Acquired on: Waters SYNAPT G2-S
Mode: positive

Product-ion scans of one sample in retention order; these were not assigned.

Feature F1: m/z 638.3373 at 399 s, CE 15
strong (>30%): 594.312 594.813
medium (5-30%): 536.797 539.333 574.288 595.313 595.321 616.326 616.833 616.893
weak (<5%): 557.282 596.312 633.279 638.343

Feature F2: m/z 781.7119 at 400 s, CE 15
strong (>30%): 781.705
medium (5-30%): 136.060 348.078 739.317 745.326 752.017 752.349 762.359 767.126 770.048 775.020 776.044 776.373 778.700

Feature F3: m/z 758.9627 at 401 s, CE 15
strong (>30%): 110.071 114.053 129.103 172.110 173.093 227.065 283.139 316.112 438.203 669.027 685.383 708.371 751.865 757.378

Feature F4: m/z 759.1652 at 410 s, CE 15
strong (>30%): 129.102 130.048 187.066 245.079 316.112 387.149 618.313 696.278 700.344 735.098 737.370 741.968 746.493 755.546

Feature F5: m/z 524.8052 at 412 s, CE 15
strong (>30%): 110.072 111.091 129.101 129.106 136.065 169.111 296.128 322.192 413.402 439.294 458.555 482.212 500.250 500.258

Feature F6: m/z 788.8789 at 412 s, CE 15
strong (>30%): 727.342 745.354
medium (5-30%): 430.215 492.281 577.298 668.309 715.335 715.348 716.343 728.348 746.358 771.358 771.376 788.882

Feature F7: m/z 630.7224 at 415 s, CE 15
strong (>30%): 129.103 326.215 484.830 528.819 576.815 583.196 593.010 604.745 609.315 622.464 627.085 627.131 627.517 628.057

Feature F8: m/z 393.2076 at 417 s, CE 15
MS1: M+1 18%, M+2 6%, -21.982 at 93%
strong (>30%): 393.208
weak (<5%): 112.086 158.972 171.045 184.172 226.118 234.056 234.151 269.037 286.860 313.705 316.937 329.697 366.756

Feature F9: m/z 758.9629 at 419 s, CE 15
strong (>30%): 129.101 159.078 187.072 199.072 227.064 245.077 288.120 316.109 316.116 387.150 485.300 633.096 727.372 734.047

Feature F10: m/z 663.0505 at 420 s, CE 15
strong (>30%): 110.072 120.083 129.100 215.139 226.117 274.141 437.150 555.964 617.492 638.514 645.132 648.695 658.826 659.148

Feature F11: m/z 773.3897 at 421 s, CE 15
strong (>30%): 710.308 724.576 773.384
medium (5-30%): 129.102 157.109 542.591 598.275 659.337 685.869 694.792 729.846 755.077 766.404 768.748

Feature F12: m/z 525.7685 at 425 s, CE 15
strong (>30%): 110.072 112.085 116.069 136.061 136.076 155.080 157.060 301.120 334.719 401.275 420.257 428.032 484.731 509.898
